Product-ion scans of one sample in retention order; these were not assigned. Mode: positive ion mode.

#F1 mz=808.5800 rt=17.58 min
184.0020 100
185.0303 19
186.0454 4
621.5323 2
650.4888 2
748.5984 7
749.6630 3

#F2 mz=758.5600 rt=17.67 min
184.0726 100
185.0537 25
186.0644 7

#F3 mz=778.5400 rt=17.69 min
146.9819 49
463.2222 3
573.4877 28
595.4702 100
719.4623 57
778.5357 33

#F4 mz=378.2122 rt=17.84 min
95.1273 19
97.0886 30
99.1192 52
101.0993 20
111.1017 24
113.1382 23
115.0448 53
125.1445 8
131.1379 8
137.1165 12
139.1193 8
141.1621 24
142.1283 7
157.0289 29
171.2101 6
199.1921 6
208.2538 8
229.1628 8
248.0844 35
264.2392 9
290.1247 6
300.2551 6
301.2076 12
311.1443 14
315.1873 7
316.2859 7
318.1099 35
320.2447 12
327.1994 6
333.2600 6
336.0579 6
342.4142 15
343.2643 19
359.6574 15
360.2835 100
361.2483 77

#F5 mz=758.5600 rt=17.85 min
184.0894 100
185.0580 25
186.0867 8
281.1439 2
503.2910 3
740.5557 4

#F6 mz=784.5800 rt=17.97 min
184.0781 100
185.0354 20
186.0260 4
724.5214 5
725.5169 8
767.5877 4

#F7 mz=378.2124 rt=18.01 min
85.1141 14
95.1002 11
99.1381 78
101.0728 22
113.1129 16
123.0908 41
125.1394 12
135.1256 11
137.1748 5
141.1470 28
142.1584 14
147.1745 8
155.1799 6
157.1057 45
161.0936 5
171.1358 10
191.0441 6
195.1593 9
220.0395 5
231.1373 13
248.1789 40
278.2491 6
279.2689 8
316.3647 13
318.2641 20
319.2785 7
320.1653 12
327.1628 6
331.3302 5
332.2523 7
343.1572 26
348.3508 7
359.4142 13
360.2290 92
361.2461 100
363.3294 9

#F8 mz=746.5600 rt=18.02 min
184.0581 100
185.0439 21
186.0392 7
622.5197 4

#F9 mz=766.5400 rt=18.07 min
146.9820 57
184.0736 7
465.2382 4
561.4881 30
583.4700 100
707.4629 65
766.5352 39

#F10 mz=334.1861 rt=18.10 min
85.1046 5
95.1051 5
99.1360 15
113.1476 22
115.1140 21
123.1231 6
125.1311 8
131.1487 8
139.1319 5
141.1319 6
149.1897 17
151.1519 4
153.0619 6
155.2028 15
157.0713 14
167.1201 16
169.2131 31
171.1119 23
180.0977 8
201.1931 4
203.0977 9
204.1773 14
215.2534 31
225.1833 5
241.2804 6
242.1828 6
246.2863 6
257.2507 11
271.2492 4
274.2220 24
276.3161 13
288.2859 8
298.2896 12
299.2032 29
316.2278 60
317.2417 100

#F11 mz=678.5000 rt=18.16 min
95.0853 5
97.1011 3
109.1009 4
121.1015 3
184.0740 3
209.1899 5
210.1929 3
252.2332 2
254.2556 2
535.4714 10
536.4749 13
537.4785 100

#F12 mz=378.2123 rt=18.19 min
85.0764 15
97.1135 39
99.0230 56
101.1184 17
109.1300 6
111.0944 32
113.0518 41
115.0548 37
117.0439 7
121.0565 10
123.0176 27
125.0956 15
137.1155 10
139.1075 13
141.1299 33
142.1279 13
155.1206 7
156.9969 47
171.1349 8
179.1606 8
181.0875 10
195.2053 9
203.0362 6
231.1269 15
248.2444 39
266.2695 12
290.2668 8
301.0550 9
318.2068 50
320.3193 17
332.2443 11
336.2795 8
342.3401 7
343.2434 26
360.1927 88
361.2059 100

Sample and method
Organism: Homo sapiens
Instrument: LTQ Velos ETD
Sample: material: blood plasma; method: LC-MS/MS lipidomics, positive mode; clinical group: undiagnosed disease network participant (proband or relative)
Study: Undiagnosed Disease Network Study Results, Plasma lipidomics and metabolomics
